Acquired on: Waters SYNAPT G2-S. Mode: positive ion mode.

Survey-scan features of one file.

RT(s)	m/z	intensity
440	256.965	3.1e2
442	291.137	4.1e2
442	491.282	4.4e2
445	158.996	7.6e2
445	446.267	3.4e2
446	158.012	4.0e2
447	171.148	3.5e2
447	291.135	3.7e2
448	170.128	3.3e2
450	491.274	4.6e2
452	447.251	6.1e2
452	139.123	3.2e2
453	167.154	4.6e2
458	158.996	6.5e2
458	446.267	3.6e2
460	291.136	3.5e2
464	158.012	4.6e2
465	140.002	7.4e2
465	111.092	3.5e2
465	158.013	3.6e2
466	491.282	5.3e2
468	491.277	5.2e2
471	171.148	3.1e2
472	491.281	4.3e2
472	157.974	3.2e2
474	170.128	3.3e2
474	158.012	3.5e2
475	155.974	3.2e2
476	111.092	3.4e2
481	291.137	3.3e2
482	167.154	5.5e2
483	446.268	3.7e2
485	291.138	3.3e2
486	157.975	3.0e2
489	158.012	3.3e2
490	155.974	3.4e2
491	111.091	3.7e2
494	291.136	3.4e2
494	491.277	4.7e2
495	447.251	6.6e2
499	447.254	4.2e2
500	291.136	3.1e2
502	171.148	3.4e2
503	170.128	3.8e2
504	111.092	3.9e2
508	447.254	4.7e2
508	167.153	4.2e2
508	491.277	5.0e2
509	111.091	3.9e2
511	291.135	3.3e2
511	158.012	4.0e2
512	155.974	3.2e2
512	291.136	3.0e2
514	446.268	3.7e2
516	139.123	3.0e2
517	167.154	4.2e2
518	111.092	4.3e2
520	140.002	8.0e2
521	158.012	3.4e2
523	291.136	3.5e2
523	170.129	4.1e2
527	446.267	3.5e2
527	157.974	3.3e2
527	158.011	3.4e2
529	491.283	3.7e2
530	447.251	6.5e2
532	158.012	3.4e2
533	111.092	4.7e2
535	158.996	7.1e2
538	171.149	3.9e2
542	279.093	3.1e2
542	155.974	3.8e2
542	111.092	3.6e2
545	446.267	3.8e2
549	158.011	3.4e2
551	446.272	3.1e2
552	170.129	3.8e2
554	158.012	4.2e2
554	291.138	3.7e2
556	158.012	4.3e2
559	111.092	4.0e2
561	446.267	3.1e2
568	448.252	3.4e2
568	158.012	3.6e2
570	491.278	6.6e2
570	170.129	3.8e2
573	447.251	7.9e2
574	167.154	4.1e2
574	446.269	3.7e2
579	140.002	5.5e2
580	139.123	3.3e2
583	171.150	4.3e2
585	491.277	6.5e2
585	170.129	4.0e2
587	491.281	5.2e2
588	111.092	3.8e2
588	447.262	3.2e2
590	491.277	6.0e2
593	491.277	4.9e2
593	111.092	4.6e2
593	291.137	3.2e2
598	170.129	3.5e2
600	291.136	3.4e2
602	171.148	3.3e2
603	331.213	3.1e2
605	279.092	4.1e2
606	139.123	3.1e2
608	155.975	3.1e2
610	158.996	7.1e2
611	446.268	3.2e2
611	291.137	3.2e2
615	170.128	3.8e2
616	171.149	3.2e2
616	158.013	3.9e2
617	111.091	4.0e2
620	491.277	5.3e2
622	301.284	3.2e2
623	291.136	4.2e2
624	170.129	3.8e2
626	447.252	5.9e2
627	170.129	3.7e2
628	140.003	3.6e2
629	473.262	3.4e2
634	446.267	3.4e2
636	240.232	3.3e2
638	291.137	4.2e2
639	158.012	3.6e2
639	446.267	3.4e2
641	447.251	8.4e2
647	170.128	3.9e2
648	291.138	3.6e2
648	279.093	3.2e2
650	167.154	3.9e2
650	140.002	6.5e2
653	158.012	3.1e2
654	446.266	3.2e2
655	111.092	4.3e2
658	167.154	3.4e2
659	291.137	3.7e2
659	491.276	5.1e2
661	446.266	5.1e2
662	447.251	6.5e2
664	155.975	3.8e2
665	170.128	3.6e2
665	447.247	3.4e2
666	167.154	3.4e2
667	140.002	6.0e2
669	167.154	4.6e2
669	448.251	3.1e2
674	139.123	3.2e2
674	111.092	3.7e2
676	447.250	5.8e2
677	158.012	3.9e2
677	491.277	5.5e2
679	170.128	3.5e2
679	291.137	4.3e2
680	157.974	3.3e2
681	111.091	4.3e2
681	279.092	3.3e2
681	447.251	7.0e2
686	291.136	3.6e2
690	491.278	5.2e2
691	158.013	3.8e2
692	170.129	3.3e2
694	446.266	3.5e2
694	447.246	5.2e2
696	167.154	4.1e2
696	111.092	4.5e2
701	447.253	6.2e2
701	111.092	3.3e2
703	491.277	6.3e2
703	291.136	3.6e2
706	158.012	3.7e2
707	279.093	3.1e2
707	167.154	4.5e2
708	446.268	3.3e2
710	139.123	4.1e2
713	446.268	3.8e2
713	111.092	4.5e2
714	158.012	4.1e2
715	279.094	3.1e2
719	158.012	4.1e2
720	171.150	3.1e2
721	158.996	7.0e2
723	170.129	3.9e2
724	111.092	4.3e2
726	139.123	3.4e2
727	157.975	3.1e2
727	167.154	4.8e2
732	447.252	6.2e2
734	157.975	3.4e2
735	158.012	3.9e2
736	139.123	3.4e2
739	331.213	3.4e2
740	291.136	3.5e2
740	140.002	6.2e2
741	157.975	3.0e2
742	446.267	4.2e2
745	98.975	1.7e3
746	158.013	3.3e2
